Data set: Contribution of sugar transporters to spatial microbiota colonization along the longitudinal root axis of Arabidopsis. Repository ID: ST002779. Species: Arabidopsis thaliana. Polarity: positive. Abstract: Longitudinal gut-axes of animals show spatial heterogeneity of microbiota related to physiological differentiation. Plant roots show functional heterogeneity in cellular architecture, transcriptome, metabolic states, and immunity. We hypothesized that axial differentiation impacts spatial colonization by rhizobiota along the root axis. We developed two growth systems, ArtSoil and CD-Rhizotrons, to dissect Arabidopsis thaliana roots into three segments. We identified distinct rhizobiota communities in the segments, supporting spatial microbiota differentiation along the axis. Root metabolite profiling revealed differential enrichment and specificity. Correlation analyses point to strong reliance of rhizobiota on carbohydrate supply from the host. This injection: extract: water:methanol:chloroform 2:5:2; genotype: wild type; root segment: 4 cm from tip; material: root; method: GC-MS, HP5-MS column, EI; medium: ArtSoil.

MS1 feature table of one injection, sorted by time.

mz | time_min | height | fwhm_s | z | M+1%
191.097 | 18.43 | 7.4e3 | 2 | 1 | 20
343.166 | 18.43 | 3.4e3 | 2 | - | -
432.212 | 18.43 | 3.0e3 | 2 | - | -
305.150 | 18.43 | 3.0e3 | 3 | - | -
361.179 | 18.44 | 3.0e3 | 2 | 1 | 36
204.105 | 18.45 | 9.2e3 | 3 | - | -
105.037 | 18.46 | 8.3e3 | 2 | - | -
217.111 | 18.46 | 1.8e4 | 4 | 1 | 26
91.056 | 18.47 | 3.0e3 | 2 | - | -
281.060 | 18.52 | 1.3e4 | 2 | 1 | 30
355.082 | 18.52 | 4.9e3 | 2 | 1 | 34
221.091 | 18.52 | 2.8e4 | 2 | 1 | 23
295.112 | 18.52 | 1.5e4 | 2 | 1 | 31
369.133 | 18.52 | 1.1e4 | 2 | 1 | 36
361.179 | 18.53 | 8.2e3 | 2 | 1 | 33
204.106 | 18.53 | 1.9e4 | 2 | 1 | 22
217.110 | 18.53 | 8.6e3 | 1 | - | -
69.071 | 18.62 | 8.5e3 | 2 | - | -
122.100 | 18.62 | 7.8e3 | 2 | - | -
136.116 | 18.62 | 6.8e3 | 2 | - | -
83.087 | 18.62 | 6.4e3 | 2 | - | -
97.101 | 18.62 | 5.9e3 | 2 | - | -
67.056 | 18.62 | 5.2e3 | 2 | - | -
81.071 | 18.62 | 4.0e3 | 2 | - | -
70.078 | 18.62 | 3.6e3 | 2 | - | -
82.072 | 18.62 | 3.2e3 | 2 | - | -
150.132 | 18.62 | 3.2e3 | 2 | - | -
96.086 | 18.62 | 3.8e3 | 1 | - | -
78.034 | 18.63 | 4.9e3 | 16 | - | -
281.058 | 18.64 | 4.2e3 | 1 | - | -
360.159 | 18.65 | 5.9e3 | 2 | 1 | 40
430.190 | 18.65 | 9.5e3 | 2 | 1 | 40
520.243 | 18.65 | 5.4e3 | 2 | 1 | 49
165.132 | 18.77 | 7.2e3 | 2 | 1 | 12
204.106 | 18.84 | 2.3e4 | 2 | 1 | 22
361.179 | 18.84 | 1.8e4 | 2 | 1 | 30
169.073 | 18.84 | 3.2e3 | 2 | 1 | 16
275.157 | 18.84 | 3.0e3 | 2 | - | -
166.073 | 18.85 | 4.3e3 | 1 | 1 | 16
204.106 | 18.89 | 1.9e4 | 2 | 1 | 23
450.198 | 18.90 | 4.3e3 | 1 | 1 | 32
97.104 | 18.92 | 6.0e3 | 2 | 1 | 13
401.393 | 18.92 | 5.0e3 | 1 | 1 | 29
83.087 | 18.92 | 4.9e3 | 2 | - | -
93.040 | 18.92 | 3.9e3 | 2 | - | -
89.044 | 18.92 | 3.5e3 | 2 | 1 | 14
91.058 | 18.92 | 3.2e3 | 2 | - | -
363.194 | 18.92 | 7.3e3 | 2 | 1 | 35
117.075 | 18.92 | 5.6e3 | 1 | 1 | 13
69.071 | 18.92 | 5.4e3 | 2 | - | -
157.073 | 18.92 | 5.3e3 | 2 | - | -
218.115 | 18.92 | 4.4e3 | 4 | - | -
257.110 | 18.92 | 3.5e3 | 2 | 1 | 27
111.120 | 18.92 | 3.5e3 | 1 | - | -
71.088 | 18.92 | 3.4e3 | 1 | 1 | 10
61.013 | 18.92 | 3.1e3 | 2 | - | -
273.141 | 18.93 | 8.1e3 | 2 | 1 | 23
319.167 | 18.93 | 4.2e3 | 2 | 1 | 34
78.039 | 18.94 | 7.1e3 | 15 | - | -
78.039 | 18.97 | 7.4e3 | 15 | - | -
129.040 | 18.99 | 1.4e4 | 2 | - | -
117.040 | 18.99 | 1.0e4 | 2 | - | -
100.078 | 18.99 | 9.4e3 | 2 | - | -
133.050 | 18.99 | 6.6e3 | 2 | - | -
220.104 | 18.99 | 5.7e3 | 1 | - | -
245.117 | 18.99 | 5.2e3 | 2 | - | -
103.022 | 18.99 | 4.2e3 | 2 | - | -
89.044 | 18.99 | 3.5e3 | 2 | - | -
204.106 | 18.99 | 2.8e4 | 2 | - | -
84.083 | 18.99 | 2.6e4 | 2 | 1 | 8
243.130 | 18.99 | 2.5e4 | 1 | 1 | 23
271.126 | 18.99 | 2.3e4 | 2 | 1 | 22
129.075 | 18.99 | 2.0e4 | 2 | - | -
191.097 | 18.99 | 1.9e4 | 2 | 1 | 18
319.167 | 18.99 | 1.6e4 | 2 | 1 | 29
189.082 | 18.99 | 1.3e4 | 2 | 1 | 23
103.060 | 18.99 | 1.2e4 | 2 | 1 | 15
200.116 | 18.99 | 1.2e4 | 1 | - | -
205.109 | 18.99 | 1.2e4 | 2 | - | -
331.167 | 18.99 | 9.5e3 | 2 | - | -
131.040 | 18.99 | 8.8e3 | 10 | - | -
289.160 | 18.99 | 8.4e3 | 2 | 1 | 30
82.068 | 18.99 | 8.2e3 | 2 | - | -
157.073 | 18.99 | 8.0e3 | 2 | - | -
133.018 | 18.99 | 7.8e3 | 2 | - | -
305.152 | 18.99 | 7.3e3 | 2 | - | -
184.085 | 18.99 | 7.2e3 | 2 | - | -
229.115 | 18.99 | 6.5e3 | 2 | - | -
220.107 | 18.99 | 5.8e3 | 2 | - | -
143.058 | 18.99 | 5.4e3 | 2 | - | -
110.063 | 18.99 | 4.7e3 | 1 | - | -
332.172 | 18.99 | 4.2e3 | 1 | - | -
273.119 | 18.99 | 3.8e3 | 2 | - | -
333.166 | 18.99 | 3.4e3 | 2 | - | -
230.123 | 18.99 | 3.3e3 | 2 | - | -
206.107 | 18.99 | 3.3e3 | 1 | - | -
274.138 | 18.99 | 3.3e3 | 1 | - | -
201.119 | 18.99 | 3.3e3 | 1 | - | -
203.097 | 18.99 | 3.3e3 | 2 | - | -
81.036 | 18.99 | 3.3e3 | 2 | - | -
231.102 | 18.99 | 3.4e3 | 2 | - | -
246.135 | 18.99 | 3.4e3 | 2 | - | -
148.071 | 19.01 | 2.2e4 | 4 | - | -
399.018 | 19.01 | 7.9e3 | 2 | 1 | 39
299.078 | 19.01 | 3.5e3 | 2 | - | -
356.245 | 19.01 | 3.4e3 | 2 | - | -
295.112 | 19.01 | 2.9e4 | 2 | 1 | 29
415.051 | 19.01 | 2.1e4 | 2 | 1 | 40
267.011 | 19.01 | 1.9e4 | 2 | 1 | 26
149.059 | 19.01 | 1.8e4 | 3 | 1 | 14
401.001 | 19.01 | 1.8e4 | 2 | 1 | 37
326.982 | 19.01 | 1.4e4 | 2 | 1 | 29
369.134 | 19.01 | 1.4e4 | 2 | - | -
577.146 | 19.01 | 1.2e4 | 2 | 1 | 56
325.000 | 19.01 | 1.1e4 | 2 | 1 | 31
265.034 | 19.01 | 8.1e3 | 2 | 1 | 24
399.020 | 19.01 | 8.0e3 | 2 | 1 | 39
460.971 | 19.01 | 7.7e3 | 2 | 1 | 44
279.081 | 19.01 | 7.0e3 | 2 | 1 | 28
475.021 | 19.01 | 6.7e3 | 2 | 1 | 48
489.074 | 19.01 | 5.4e3 | 2 | - | -
205.060 | 19.01 | 5.1e3 | 1 | - | -
534.992 | 19.01 | 4.8e3 | 2 | 1 | 49
458.991 | 19.01 | 4.8e3 | 2 | 1 | 39
359.076 | 19.01 | 4.3e3 | 2 | 1 | 27
371.132 | 19.01 | 3.2e3 | 2 | - | -
225.055 | 19.01 | 3.1e3 | 2 | - | -
339.051 | 19.01 | 5.9e3 | 2 | 1 | 32
370.134 | 19.01 | 5.6e3 | 2 | - | -
361.180 | 19.16 | 1.0e4 | 2 | 1 | 35
169.073 | 19.16 | 3.1e3 | 2 | - | -
217.108 | 19.16 | 9.2e3 | 3 | - | -
204.106 | 19.17 | 6.9e3 | 5 | - | -
371.309 | 19.22 | 1.1e4 | 2 | 1 | 29
217.098 | 19.22 | 7.6e3 | 1 | - | -
217.104 | 19.26 | 5.5e3 | 1 | - | -
267.093 | 19.34 | 4.0e3 | 1 | - | -
361.179 | 19.34 | 8.9e3 | 2 | 1 | 33
217.106 | 19.34 | 7.8e3 | 3 | - | -
169.073 | 19.34 | 3.1e3 | 2 | 1 | 18
254.122 | 19.35 | 3.6e3 | 2 | - | -
78.036 | 19.39 | 5.1e3 | 12 | - | -
221.091 | 19.40 | 2.2e4 | 2 | 1 | 21
295.112 | 19.40 | 1.2e4 | 2 | 1 | 31
369.133 | 19.40 | 9.0e3 | 2 | - | -
370.133 | 19.40 | 3.8e3 | 2 | - | -
355.080 | 19.41 | 3.8e3 | 3 | - | -
397.362 | 19.47 | 1.7e4 | 1 | 1 | 30
129.041 | 19.47 | 1.4e4 | 2 | - | -
412.387 | 19.47 | 6.2e3 | 2 | 1 | 26
204.106 | 19.47 | 4.8e3 | 8 | - | -
145.072 | 19.47 | 4.3e3 | 2 | - | -
415.374 | 19.47 | 3.2e3 | 2 | 1 | 32
361.180 | 19.48 | 3.0e3 | 2 | 1 | 33
217.099 | 19.50 | 4.6e3 | 5 | - | -
217.097 | 19.60 | 4.8e3 | 2 | - | -
285.135 | 19.84 | 5.5e3 | 1 | - | -
258.251 | 19.84 | 4.5e3 | 2 | - | -
65.041 | 19.84 | 4.2e3 | 2 | - | -
309.149 | 19.84 | 3.8e3 | 2 | - | -
392.188 | 19.84 | 3.6e3 | 2 | - | -
348.324 | 19.84 | 3.3e3 | 1 | - | -
188.082 | 19.84 | 3.0e3 | 1 | - | -
318.157 | 19.84 | 2.9e4 | 2 | - | -
175.059 | 19.84 | 2.7e4 | 2 | 1 | 19
304.159 | 19.84 | 2.6e4 | 2 | - | -
145.069 | 19.84 | 2.4e4 | 1 | 1 | 18
156.081 | 19.84 | 2.4e4 | 2 | - | -
256.102 | 19.84 | 2.4e4 | 2 | - | -
228.134 | 19.84 | 2.4e4 | 2 | - | -
242.119 | 19.84 | 2.3e4 | 2 | - | -
116.033 | 19.84 | 2.2e4 | 2 | - | -
91.059 | 19.84 | 2.0e4 | 2 | - | -
265.117 | 19.84 | 2.0e4 | 2 | 1 | 26
275.122 | 19.84 | 2.0e4 | 1 | 1 | 25
101.009 | 19.84 | 1.9e4 | 2 | - | -
140.068 | 19.84 | 1.9e4 | 2 | - | -
367.175 | 19.84 | 1.9e4 | 2 | - | -
148.179 | 19.84 | 1.8e4 | 1 | - | -
99.029 | 19.84 | 1.8e4 | 2 | - | -
360.171 | 19.84 | 1.8e4 | 2 | - | -
115.054 | 19.84 | 1.8e4 | 2 | - | -
135.029 | 19.84 | 1.6e4 | 1 | - | -
167.063 | 19.84 | 1.6e4 | 2 | - | -
202.096 | 19.84 | 1.6e4 | 2 | - | -
375.188 | 19.84 | 1.5e4 | 2 | - | -
277.155 | 19.84 | 1.5e4 | 2 | - | -
359.162 | 19.84 | 1.5e4 | 2 | - | -
467.229 | 19.84 | 1.5e4 | 2 | 1 | 45
433.219 | 19.84 | 1.4e4 | 2 | - | -
161.085 | 19.84 | 1.4e4 | 2 | - | -
83.049 | 19.84 | 1.4e4 | 2 | - | -
102.051 | 19.84 | 1.4e4 | 2 | - | -
481.244 | 19.84 | 1.4e4 | 2 | 1 | 45
154.082 | 19.84 | 1.3e4 | 2 | - | -
61.014 | 19.84 | 1.2e4 | 2 | - | -
379.175 | 19.84 | 1.2e4 | 2 | - | -
85.044 | 19.84 | 1.2e4 | 2 | - | -
187.082 | 19.84 | 1.2e4 | 2 | - | -
381.186 | 19.84 | 1.2e4 | 2 | 1 | 40
